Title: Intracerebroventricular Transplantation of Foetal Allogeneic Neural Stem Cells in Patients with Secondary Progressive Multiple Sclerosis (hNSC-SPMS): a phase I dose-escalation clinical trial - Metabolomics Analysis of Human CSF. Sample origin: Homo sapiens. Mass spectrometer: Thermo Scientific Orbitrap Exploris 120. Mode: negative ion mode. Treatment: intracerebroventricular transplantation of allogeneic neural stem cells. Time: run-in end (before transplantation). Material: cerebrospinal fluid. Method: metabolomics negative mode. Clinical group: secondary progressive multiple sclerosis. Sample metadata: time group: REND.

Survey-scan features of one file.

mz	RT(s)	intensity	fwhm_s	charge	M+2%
535.4022	175	1.2e5	3	-	-
298.0508	175	1.2e5	2	-	-
467.2139	175	1.1e5	1	-	-
956.1210	175	1.1e5	5	-	-
74.9908	175	1.1e5	2	-	-
881.0827	175	1.1e5	1	1	-
663.1043	175	9.3e4	2	-	-
100.9335	175	8.0e4	5	-	-
587.3393	175	5.7e5	4	1	-
929.1328	175	3.4e5	2	1	101
172.9579	175	2.3e5	2	-	-
441.2631	175	1.6e5	3	-	-
94.9251	175	1.4e5	7	-	-
169.8338	175	1.4e5	2	-	-
797.1264	175	1.4e5	1	-	-
798.1268	175	1.2e5	1	-	-
739.1026	175	9.9e4	1	-	-
126.9359	175	9.9e4	4	-	-
678.5526	175	9.6e4	3	-	-
446.2421	175	9.0e4	4	-	-
160.9370	175	6.6e4	5	-	-
160.9115	175	6.6e4	5	-	-
685.1155	176	1.1e6	4	1	35
443.2422	176	1.1e6	4	-	-
811.1421	176	6.0e5	3	1	-
574.1086	176	4.5e5	5	1	-
838.1605	176	2.2e5	2	1	54
449.2944	176	1.7e5	4	-	-
299.0808	176	1.6e5	8	-	-
647.1097	176	1.5e5	2	-	-
419.1515	176	1.4e5	6	-	-
112.9550	176	1.4e5	13	-	-
505.0515	176	1.3e5	4	-	-
679.5469	176	1.0e5	5	-	-
392.3174	176	1.0e5	6	-	-
327.2542	176	9.7e4	1	-	-
424.0738	176	9.0e4	4	-	-
614.3581	176	8.2e4	4	-	-
136.8632	176	3.6e5	8	-	-
814.1398	176	2.5e5	3	-	-
725.1048	176	7.6e4	3	-	-
155.0018	176	5.5e5	7	-	-
361.2593	176	8.6e4	1	-	-
223.0823	176	8.2e4	5	-	-
418.3255	176	8.1e4	6	-	-
365.0882	176	6.7e4	6	-	-
129.0194	176	6.5e4	4	-	-
595.1022	176	3.0e5	2	1	32
655.1229	176	1.7e5	1	-	-
631.0787	176	1.3e5	2	-	-
723.1074	176	1.1e5	1	-	-
857.0930	177	6.1e5	2	1	89
731.0666	177	4.6e5	2	1	52
813.1398	177	4.3e5	3	-	-
821.1166	177	4.1e5	2	-	-
822.1170	177	3.6e5	2	1	39
392.3094	177	2.2e5	6	-	-
884.1123	177	1.9e5	2	-	-
815.1381	177	1.5e5	2	1	-
598.0814	177	1.3e5	2	1	-
194.9058	177	1.0e5	6	-	-
118.9695	177	8.6e4	6	-	-
475.1317	177	1.4e6	1	1	19
511.1083	177	7.3e5	1	1	58
535.1529	177	3.8e5	2	1	-
801.1081	177	2.6e5	4	-	-
653.1436	177	1.8e5	6	1	-
538.1277	177	1.4e5	1	-	-
357.0140	177	9.1e4	6	-	-
425.1855	177	7.2e4	6	-	-
421.1484	177	6.5e4	5	-	-
142.0203	177	8.6e4	5	-	-
215.0328	177	7.9e4	3	-	-
375.0247	177	7.6e4	5	-	-
669.2983	177	7.5e4	3	-	-
65.0145	178	5.5e5	6	-	-
134.8661	178	4.3e5	18	-	-
68.9958	178	4.0e5	22	-	-
376.2973	178	3.9e5	7	-	-
423.0740	178	2.7e5	17	-	-
726.1781	178	2.5e5	3	1	50
368.2655	178	1.9e5	7	-	-
525.2015	178	1.4e5	3	-	-
127.8973	178	1.1e5	3	-	-
143.9914	178	8.7e4	6	-	-
774.2048	178	7.6e4	3	-	-
516.3910	178	7.4e4	3	-	-
114.9493	178	7.3e4	6	-	-
729.1780	178	1.1e6	5	1	42
93.0207	178	1.7e5	11	-	-
954.1231	178	1.7e5	5	-	-
425.0710	178	1.2e5	19	-	-
772.1851	178	6.7e4	2	-	-
375.0419	178	3.0e5	2	-	-
955.1214	178	1.7e5	8	-	-
802.1087	178	1.6e5	3	-	-
217.8540	178	7.8e4	5	-	-
329.2883	178	7.5e4	5	-	-
653.0889	178	7.4e4	5	-	-
374.0440	178	4.8e5	2	-	-
507.0853	178	1.4e5	1	-	-
709.0742	178	1.1e5	1	-	-
168.9894	178	9.2e4	6	-	-
158.8710	178	8.8e4	4	-	-
881.0831	178	7.1e4	3	-	-
391.3060	179	7.0e5	6	-	-
748.1464	179	6.1e5	1	1	60
167.0377	179	4.8e5	5	-	-
389.0765	179	3.9e5	1	1	17
445.0847	179	3.7e5	2	1	23
447.0640	179	3.3e5	3	1	-
731.1562	179	1.3e5	1	-	-
519.1038	179	9.4e4	4	-	-
463.0959	179	9.2e4	2	1	-
387.0972	179	9.2e4	2	-	-
707.0766	179	9.0e4	3	-	-
349.0552	179	8.4e4	6	-	-
871.1433	179	7.5e4	3	-	-
393.2777	179	7.5e4	4	-	-
118.9269	179	8.9e5	5	-	-
391.2621	179	5.4e5	3	1	38
209.0127	179	2.2e5	1	-	-
315.0579	179	1.8e5	2	-	-
241.0390	179	1.7e5	1	-	-
401.2908	179	1.6e5	3	-	-
83.0251	179	1.5e5	2	-	-
167.0201	179	1.3e5	2	-	-
225.0077	179	1.0e5	6	-	-
809.1627	179	8.9e4	2	-	-
759.1702	179	8.2e4	2	1	-
431.0690	179	7.2e4	2	-	-
873.1422	179	6.5e4	7	-	-
645.1306	179	9.5e4	6	-	-
773.2047	179	6.7e4	5	-	-
160.9375	179	6.6e4	3	-	-
267.2330	179	4.9e5	3	1	-
869.1637	180	1.0e5	4	1	60
157.1234	180	8.9e4	6	-	-
597.5285	180	7.9e4	4	-	-
393.2959	180	8.2e4	6	-	-
956.1513	180	6.9e4	2	-	-
134.8947	180	9.5e5	6	-	-
403.3064	180	8.1e5	1	1	-
134.8649	180	7.0e5	20	-	-
275.0544	180	4.2e5	6	-	-
277.0513	180	1.7e5	6	-	-
381.2590	180	1.5e5	1	-	-
418.3440	180	1.0e5	5	-	-
797.1455	180	8.8e4	2	1	-
377.2902	180	7.7e4	6	-	-
222.1249	180	6.6e4	7	-	-
857.0929	181	4.3e5	4	1	97
379.2621	181	3.8e5	1	-	-
884.1117	181	1.7e5	3	-	-
862.0892	181	7.5e4	1	-	-
796.1474	181	7.8e4	2	-	-
118.0159	181	1.4e5	6	-	-
569.0859	181	1.3e5	1	-	-
539.0931	182	5.1e5	2	1	-
304.9643	182	4.3e5	2	-	-
567.0880	182	3.3e5	2	-	-
453.0368	182	2.7e5	2	-	-
437.0250	182	2.3e5	2	-	-
792.1430	182	1.6e5	3	-	-
700.1451	182	9.7e4	2	-	-
734.1315	182	8.0e4	2	-	-
599.1144	182	7.3e4	2	-	-
509.0644	182	1.1e6	1	1	28
657.1384	182	1.1e6	2	1	28
671.1541	182	6.4e5	2	1	33
603.0858	182	5.2e5	2	1	23
725.1260	182	2.2e5	2	1	-
568.0886	182	2.2e5	2	-	-
727.0745	182	1.8e5	2	-	-
728.0747	182	1.5e5	1	-	-
655.0683	182	1.4e5	2	-	-
699.1484	182	1.3e5	2	-	-
256.8464	182	1.2e5	2	-	-
886.1103	182	1.2e5	4	-	-
146.0346	182	1.2e5	2	-	-
786.1443	182	9.1e4	3	-	-
134.0346	182	8.0e4	2	-	-
249.0779	182	6.9e4	6	-	-
724.1080	182	4.9e5	3	-	-
599.0601	182	3.3e5	2	1	35
751.1269	182	1.9e5	2	-	-
579.0414	182	1.7e5	2	-	-
732.1346	182	1.6e5	2	-	-
701.1643	182	1.2e5	2	-	-
747.1159	182	9.6e4	2	-	-
746.1173	182	8.3e4	4	-	-
600.0785	182	1.5e5	3	-	-
789.1445	183	6.0e5	4	1	49
341.2696	183	1.1e5	1	-	-
242.0560	183	9.3e4	8	-	-
132.8679	183	1.2e6	18	-	-
299.0441	183	1.9e5	5	-	-
138.8602	183	7.8e4	4	-	-
215.0328	183	7.0e4	10	-	-
297.0472	183	1.2e6	5	-	-
806.1344	183	8.4e5	3	1	47
811.1425	183	8.0e5	2	1	93
91.0221	183	7.3e5	8	-	-
821.1166	183	5.0e5	2	1	59
80.9169	183	4.9e5	11	-	-
661.1254	183	4.6e5	1	1	48
795.1472	183	3.9e5	2	1	73
248.0800	183	3.2e5	19	-	-
579.0703	183	3.1e5	3	1	-
881.0829	183	3.1e5	1	1	51
838.1610	183	2.3e5	2	1	70
298.0463	183	1.8e5	3	-	-
917.0598	183	1.5e5	2	1	105
759.1709	183	1.4e5	2	1	54
823.1663	183	9.6e4	2	-	-
315.0579	183	9.5e4	2	-	-
389.0767	183	9.3e4	2	-	-
893.1006	183	7.7e4	2	-	-
869.1647	183	6.8e4	3	-	-
753.1260	183	6.6e4	1	-	-
669.1206	184	7.4e5	2	1	44
126.9646	184	5.7e5	6	-	-
707.0764	184	4.0e5	2	1	57
595.1017	184	3.7e5	4	1	-
734.0955	184	1.1e5	1	-	-
146.9660	184	1.0e5	5	-	-
822.1664	184	9.8e4	2	-	-
316.0747	184	7.8e4	4	-	-
921.0551	184	6.8e4	1	-	-
597.0812	184	1.2e6	3	1	32
723.1077	184	8.1e5	3	-	-
725.1051	184	5.7e5	3	1	37
750.1269	184	2.3e5	3	-	-
180.0336	184	1.5e5	13	-	-
431.0327	184	1.4e5	3	1	-
372.2940	184	8.7e4	4	-	-
654.0869	184	7.2e4	1	-	-
160.9373	184	6.5e4	2	-	-
391.3149	184	5.7e5	6	-	-
194.9059	184	9.9e4	5	-	-
731.1209	184	6.6e4	1	-	-
253.2173	185	1.2e5	6	-	-
118.9695	185	9.5e4	5	-	-
149.0096	185	3.8e5	8	-	-
449.2945	185	1.3e5	11	-	-
103.0401	185	9.7e4	5	-	-
240.0772	185	9.7e4	5	-	-
535.4132	185	9.6e4	4	-	-
349.0552	185	7.4e4	6	-	-
524.1347	185	7.2e4	10	-	-
391.3060	185	6.8e5	11	-	-
136.8632	185	3.4e5	12	-	-
283.2643	185	3.1e5	13	-	-
523.0620	185	2.1e5	1	1	-
309.1742	185	9.1e4	14	-	-
367.2695	185	7.6e4	10	-	-
279.1636	185	7.5e4	3	-	-
351.2027	185	6.7e4	4	-	-
445.1392	185	4.5e5	3	1	-
299.0988	185	3.2e5	5	-	-
803.1061	185	3.1e5	2	1	-
781.0946	185	1.6e5	2	1	54
745.1179	185	1.5e5	2	-	-
143.9915	185	1.0e5	5	-	-
101.0244	185	1.0e5	5	-	-
241.2173	185	9.1e4	5	-	-
163.0401	185	8.8e4	4	-	-
806.1061	185	7.1e4	4	-	-
392.3173	185	6.6e4	5	-	-
731.0666	186	1.4e6	2	1	52
857.0932	186	1.2e6	2	1	91
221.1215	186	7.0e5	11	-	-
821.1166	186	6.0e5	2	1	60
157.1234	186	1.5e5	2	-	-
253.0753	186	7.8e4	1	-	-
747.1159	186	6.7e4	1	-	-
884.1121	186	2.8e5	2	1	74
242.1761	186	2.6e5	2	-	-
388.2988	186	1.0e5	2	-	-
385.1180	186	4.5e5	2	1	15
371.0658	186	3.1e5	2	1	-
241.0390	186	2.0e5	2	-	-
505.0515	186	1.3e5	5	-	-
465.3073	186	1.1e5	5	-	-
425.1855	186	9.6e4	5	-	-
158.8710	186	9.4e4	10	-	-
412.3433	186	9.1e4	2	-	-
447.1357	186	9.1e4	2	-	-
463.0958	186	8.8e4	2	-	-
421.0949	186	8.4e4	1	-	-
535.4023	186	8.3e4	4	-	-
172.9580	186	8.2e4	4	-	-
357.0139	186	6.7e4	4	-	-
445.0848	186	9.7e5	2	1	22
224.0279	186	7.4e5	5	-	-
225.0251	186	4.8e5	6	-	-
224.0317	186	3.2e5	4	-	-
300.0257	186	1.5e5	2	-	-
365.1640	186	1.3e5	5	-	-
301.0232	186	1.2e5	2	-	-
505.1060	186	1.1e5	2	-	-
481.0613	186	1.0e5	1	-	-
534.3546	186	7.7e4	11	-	-
160.9371	186	7.5e4	2	-	-
121.9441	186	7.2e4	8	-	-
226.0249	186	6.6e4	2	-	-
299.0264	187	9.0e5	2	-	-
126.9050	187	5.0e5	12	-	-
491.3589	187	4.3e5	1	1	-
467.3146	187	2.8e5	2	1	33
593.3731	187	2.0e5	5	1	-
83.0251	187	1.4e5	2	-	-
115.0401	187	8.7e4	6	-	-
329.2883	187	7.2e4	6	-	-
614.1255	187	7.3e5	1	1	25
551.1298	187	5.5e5	1	1	22
389.0402	187	2.9e5	1	-	-
521.1007	187	2.9e5	2	1	-
447.0641	187	1.6e5	6	-	-
519.1039	187	1.4e5	2	-	-
465.0735	187	1.1e5	1	-	-
520.1033	187	8.2e4	1	-	-
767.0432	187	7.9e4	2	-	-
768.0431	187	7.6e4	1	-	-
171.1391	187	6.8e4	11	-	-
599.5257	187	1.5e5	1	-	-
871.1439	187	1.1e5	3	-	-
872.1450	187	1.1e5	2	-	-
799.0693	187	1.1e5	2	1	97
171.8319	187	8.1e4	5	-	-
512.3619	188	2.4e5	12	-	-
873.1422	188	1.0e5	2	-	-
595.1018	188	8.0e5	2	1	36
631.0784	188	7.6e5	2	1	61
337.2361	188	7.5e5	3	1	-
313.1916	188	3.9e5	3	-	-
658.0972	188	2.3e5	2	1	-
103.0037	188	1.4e5	5	-	-
395.1508	188	9.5e4	3	-	-
393.2960	188	8.2e4	9	-	-
130.9573	188	7.6e4	10	-	-
118.9269	188	1.0e6	15	-	-
511.4733	188	1.0e6	1	1	-
533.4552	188	7.7e5	2	1	-
729.6255	188	7.1e5	2	1	17
275.0544	188	6.6e5	10	1	40
417.3406	188	6.5e5	4	1	-
495.3180	188	5.0e5	2	1	-
118.9328	188	3.3e5	18	-	-
561.4378	188	1.9e5	3	1	-
343.1709	188	1.6e5	9	-	-
721.1280	188	1.5e5	2	1	70
717.3561	188	1.4e5	2	1	-
613.5594	188	1.4e5	2	-	-
323.2205	188	1.2e5	2	-	-
241.0723	188	9.2e4	2	-	-
663.5058	188	7.6e4	2	-	-
160.9374	188	7.5e4	4	-	-
276.0538	188	6.9e4	9	-	-
897.8129	188	6.8e4	2	-	-
311.2956	188	2.2e5	4	-	-
291.2097	188	1.6e5	1	-	-
315.1886	188	1.1e5	3	-	-
301.2385	188	1.1e5	1	-	-
881.0825	188	8.7e4	3	-	-
807.6027	188	8.2e4	2	1	-
789.5919	188	8.2e4	3	-	-
791.3751	189	1.7e5	2	-	-
792.3762	189	1.4e5	1	1	-
917.0603	189	8.7e4	2	1	-
882.0840	189	8.1e4	2	1	-
340.2105	189	6.8e4	3	-	-
158.9118	189	6.6e4	12	-	-
314.1950	189	6.6e4	2	-	-
789.0356	189	4.8e5	2	1	55
927.3400	189	4.7e5	1	1	42
717.1053	189	2.5e5	2	1	30
783.0739	189	6.8e4	2	-	-
731.1209	189	1.1e6	2	1	43
581.1403	189	1.9e5	5	-	-
533.1838	189	6.9e4	1	-	-
895.1547	189	4.7e5	3	1	24
368.2656	189	2.9e5	10	-	-
242.1762	189	2.8e5	2	-	-
392.3094	189	1.7e5	11	-	-
953.1227	189	1.0e5	3	1	62
959.1504	189	6.5e4	3	-	-
929.1327	190	5.6e5	4	1	93
894.1566	190	5.2e5	3	-	-
956.1514	190	1.5e5	3	1	-
421.1484	190	8.4e4	10	-	-
169.8336	190	1.6e5	7	-	-
149.0608	190	9.4e4	2	-	-
526.1091	190	7.0e4	10	-	-
445.0848	190	1.1e6	4	1	27
598.1307	190	4.8e5	4	1	26
575.1051	190	3.4e5	5	1	11
582.1412	190	9.9e4	4	-	-
485.2710	190	8.6e4	4	-	-
114.9493	190	8.4e4	9	-	-
